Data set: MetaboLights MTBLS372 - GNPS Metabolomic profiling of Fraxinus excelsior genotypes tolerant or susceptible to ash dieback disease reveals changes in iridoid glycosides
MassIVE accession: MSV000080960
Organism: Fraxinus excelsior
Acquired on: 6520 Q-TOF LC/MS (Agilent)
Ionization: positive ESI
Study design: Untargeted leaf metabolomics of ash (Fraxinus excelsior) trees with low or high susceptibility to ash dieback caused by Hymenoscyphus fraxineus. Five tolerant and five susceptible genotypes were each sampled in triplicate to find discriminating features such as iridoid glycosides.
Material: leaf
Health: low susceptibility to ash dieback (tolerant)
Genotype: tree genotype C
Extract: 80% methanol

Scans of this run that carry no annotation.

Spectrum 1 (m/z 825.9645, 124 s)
{40.050, 1%} | {90.916, 1%} | {153.981, 1%} | {349.163, 2%} | {358.874, 2%} | {367.836, 1%} | {380.146, 1%} | {439.152, 1%} | {451.898, 1%} | {581.074, 1%} | {583.811, 1%} | {693.927, 1%} | {694.009, 1%} | {695.062, 1%} | {746.783, 1%} | {777.896, 1%} | {825.964, 100%}

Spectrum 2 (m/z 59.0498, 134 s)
{40.496, 13%} | {41.038, 6%} | {41.069, 1%} | {42.037, 4%} | {43.018, 6%} | {45.059, 2%} | {59.049, 100%}

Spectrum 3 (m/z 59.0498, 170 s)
{40.493, 12%} | {40.853, 3%} | {41.039, 2%} | {41.170, 1%} | {42.036, 7%} | {43.018, 5%} | {44.024, 4%} | {54.985, 4%} | {59.050, 100%}

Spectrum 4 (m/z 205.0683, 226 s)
{60.052, 21%} | {60.089, 4%} | {84.035, 6%} | {84.071, 3%} | {87.053, 9%} | {90.053, 15%} | {100.872, 2%} | {118.992, 3%} | {140.967, 2%} | {144.063, 6%} | {161.034, 2%} | {191.878, 3%} | {205.069, 100%}

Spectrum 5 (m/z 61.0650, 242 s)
{40.499, 70%} | {40.537, 11%} | {40.962, 15%} | {41.041, 100%} | {43.056, 92%} | {43.350, 13%} | {43.870, 24%} | {44.056, 38%} | {56.149, 11%}

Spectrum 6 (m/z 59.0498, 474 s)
{40.491, 13%} | {40.997, 4%} | {41.041, 7%} | {41.079, 2%} | {43.020, 2%} | {44.017, 1%} | {59.050, 100%}

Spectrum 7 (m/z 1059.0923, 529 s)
{93.065, 4%} | {121.063, 100%} | {122.067, 9%} | {138.090, 58%} | {139.094, 8%} | {922.001, 35%} | {922.999, 5%}

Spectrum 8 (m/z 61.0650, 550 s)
{41.036, 19%} | {43.056, 100%} | {43.093, 6%} | {44.013, 39%} | {44.039, 33%} | {47.318, 6%} | {51.907, 6%} | {58.327, 6%}

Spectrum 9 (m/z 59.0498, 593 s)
{41.039, 14%} | {41.084, 1%} | {42.036, 7%} | {59.050, 100%}

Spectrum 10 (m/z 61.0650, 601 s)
{40.494, 29%} | {42.846, 5%} | {43.055, 100%} | {43.307, 5%} | {44.013, 32%} | {44.061, 20%} | {44.104, 5%} | {45.707, 5%} | {46.028, 26%} | {54.673, 6%} | {56.963, 13%} | {57.026, 4%}

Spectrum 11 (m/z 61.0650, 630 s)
{40.496, 100%} | {40.995, 13%} | {41.037, 53%} | {43.054, 15%} | {43.302, 6%} | {43.313, 5%} | {44.016, 22%} | {45.519, 14%} | {45.562, 9%} | {56.965, 16%} | {56.981, 7%} | {57.033, 8%}

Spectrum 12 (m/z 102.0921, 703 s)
{41.040, 17%} | {42.035, 40%} | {43.055, 100%} | {61.008, 6%}

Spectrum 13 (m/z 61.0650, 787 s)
{40.493, 36%} | {40.527, 8%} | {41.038, 49%} | {41.098, 5%} | {42.999, 4%} | {43.055, 100%} | {43.249, 10%} | {59.359, 5%}

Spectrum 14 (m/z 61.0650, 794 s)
{40.495, 100%} | {40.553, 5%} | {41.040, 18%} | {43.052, 15%} | {44.014, 14%} | {44.750, 4%} | {45.583, 8%} | {46.841, 8%}

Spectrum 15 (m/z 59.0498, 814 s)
{40.069, 1%} | {40.493, 7%} | {40.522, 1%} | {41.038, 16%} | {41.055, 5%} | {42.034, 10%} | {42.500, 2%} | {43.054, 2%} | {44.048, 2%} | {59.050, 100%}

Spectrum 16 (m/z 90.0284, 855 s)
{40.986, 18%} | {43.016, 13%} | {49.002, 100%} | {49.063, 4%} | {49.989, 14%} | {56.964, 8%} | {58.966, 15%} | {61.009, 17%} | {61.038, 6%} | {62.928, 7%} | {68.997, 39%} | {73.047, 5%} | {77.037, 14%} | {81.938, 13%} | {82.939, 6%}

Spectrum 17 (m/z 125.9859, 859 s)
{40.975, 7%} | {42.038, 8%} | {47.048, 10%} | {55.944, 12%} | {61.007, 9%} | {68.979, 4%} | {69.068, 12%} | {71.051, 9%} | {79.021, 11%} | {82.010, 5%} | {83.031, 17%} | {84.960, 100%} | {85.098, 7%} | {85.960, 11%} | {98.962, 9%} | {108.048, 11%}

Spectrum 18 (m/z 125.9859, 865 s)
{40.970, 14%} | {42.033, 11%} | {49.002, 6%} | {55.990, 7%} | {56.966, 5%} | {58.966, 6%} | {66.004, 7%} | {68.935, 6%} | {80.058, 4%} | {84.961, 100%} | {85.044, 5%} | {85.968, 10%} | {87.079, 6%} | {91.960, 5%} | {108.043, 4%}

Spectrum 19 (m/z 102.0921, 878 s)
{41.040, 19%} | {42.035, 53%} | {43.055, 100%} | {44.058, 5%} | {61.008, 8%}

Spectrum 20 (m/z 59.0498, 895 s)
{40.496, 11%} | {40.525, 2%} | {40.553, 1%} | {40.674, 1%} | {41.041, 14%} | {41.076, 1%} | {42.034, 1%} | {42.262, 1%} | {43.016, 10%} | {43.057, 9%} | {44.012, 3%} | {56.951, 1%} | {59.050, 100%}

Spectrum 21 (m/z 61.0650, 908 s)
{40.494, 100%} | {43.055, 99%} | {43.093, 27%} | {43.127, 7%} | {43.139, 7%} | {44.013, 18%} | {44.032, 6%} | {44.242, 5%} | {47.654, 11%}

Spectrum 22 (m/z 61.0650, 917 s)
{40.497, 58%} | {40.995, 14%} | {41.055, 8%} | {43.053, 100%} | {43.081, 10%} | {44.013, 10%} | {44.056, 24%} | {45.289, 5%}

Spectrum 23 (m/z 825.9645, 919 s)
{46.004, 1%} | {72.950, 3%} | {210.913, 4%} | {469.973, 1%} | {498.989, 1%} | {510.843, 2%} | {542.386, 1%} | {561.976, 2%} | {581.925, 3%} | {660.701, 1%} | {673.917, 3%} | {683.220, 1%} | {688.768, 1%} | {690.445, 1%} | {693.923, 5%} | {694.169, 1%} | {711.586, 1%} | {727.052, 2%} | {732.674, 1%} | {732.769, 1%} | {747.779, 1%} | {752.561, 2%} | {776.536, 1%} | {825.965, 100%}

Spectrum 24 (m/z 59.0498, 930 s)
{40.494, 3%} | {40.515, 1%} | {41.040, 20%} | {41.081, 1%} | {42.037, 4%} | {43.020, 4%} | {43.055, 2%} | {56.448, 1%} | {59.050, 100%}

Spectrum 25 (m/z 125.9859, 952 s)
{42.035, 8%} | {47.052, 4%} | {57.936, 7%} | {66.017, 7%} | {68.018, 6%} | {69.070, 18%} | {71.057, 5%} | {80.970, 6%} | {83.033, 13%} | {84.960, 100%} | {85.967, 11%} | {86.954, 9%} | {98.960, 4%} | {108.058, 6%} | {109.021, 4%} | {116.933, 10%}

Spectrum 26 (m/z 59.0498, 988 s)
{40.494, 11%} | {40.508, 7%} | {40.552, 1%} | {41.039, 15%} | {41.068, 2%} | {43.055, 12%} | {59.050, 100%}

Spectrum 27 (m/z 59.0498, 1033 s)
{41.039, 18%} | {42.031, 1%} | {43.013, 2%} | {43.035, 5%} | {59.050, 100%}

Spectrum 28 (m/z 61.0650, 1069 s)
{40.495, 40%} | {41.041, 23%} | {43.015, 7%} | {43.054, 100%} | {44.676, 6%} | {53.012, 5%}

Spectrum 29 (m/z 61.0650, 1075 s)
{40.494, 83%} | {43.055, 100%} | {43.330, 9%} | {50.768, 7%}

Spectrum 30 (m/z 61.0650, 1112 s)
{40.495, 100%} | {40.538, 9%} | {43.056, 52%} | {44.010, 14%} | {49.989, 15%} | {50.009, 7%} | {51.656, 7%}

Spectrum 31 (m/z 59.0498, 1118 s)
{40.494, 16%} | {40.531, 2%} | {40.628, 1%} | {41.040, 11%} | {43.042, 5%} | {44.013, 5%} | {44.061, 1%} | {59.049, 100%}

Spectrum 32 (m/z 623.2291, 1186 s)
{323.109, 100%} | {324.112, 18%}

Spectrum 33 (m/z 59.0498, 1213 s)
{40.493, 10%} | {41.040, 6%} | {42.032, 2%} | {43.052, 4%} | {59.049, 100%}

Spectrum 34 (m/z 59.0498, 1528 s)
{41.036, 12%} | {41.129, 1%} | {41.163, 1%} | {42.031, 2%} | {42.792, 1%} | {43.017, 15%} | {43.052, 3%} | {43.068, 3%} | {43.179, 1%} | {44.021, 6%} | {44.049, 1%} | {59.049, 100%}

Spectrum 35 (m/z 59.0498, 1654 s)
{40.494, 10%} | {40.513, 2%} | {40.997, 12%} | {41.045, 3%} | {41.492, 4%} | {42.042, 1%} | {42.300, 3%} | {43.015, 3%} | {44.015, 2%} | {44.034, 1%} | {59.050, 100%}

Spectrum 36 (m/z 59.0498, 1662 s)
{41.038, 16%} | {41.071, 2%} | {41.195, 1%} | {42.033, 2%} | {42.292, 1%} | {43.032, 3%} | {44.017, 1%} | {59.049, 100%}

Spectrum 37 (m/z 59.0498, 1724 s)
{40.492, 8%} | {41.038, 3%} | {41.056, 2%} | {42.033, 16%} | {59.050, 100%}

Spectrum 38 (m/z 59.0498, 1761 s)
{40.494, 3%} | {41.038, 17%} | {41.272, 2%} | {42.036, 6%} | {43.017, 31%} | {43.077, 2%} | {49.277, 1%} | {59.050, 100%}

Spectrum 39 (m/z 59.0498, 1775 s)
{40.997, 3%} | {41.039, 23%} | {41.130, 1%} | {41.638, 2%} | {43.017, 11%} | {43.051, 1%} | {43.077, 1%} | {44.031, 2%} | {44.058, 1%} | {59.050, 100%}

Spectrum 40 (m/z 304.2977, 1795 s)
{41.035, 1%} | {58.065, 11%} | {65.037, 2%} | {81.068, 2%} | {91.053, 22%} | {91.114, 1%} | {92.060, 2%} | {212.156, 1%} | {212.238, 16%} | {213.239, 3%} | {222.937, 1%} | {304.298, 100%}
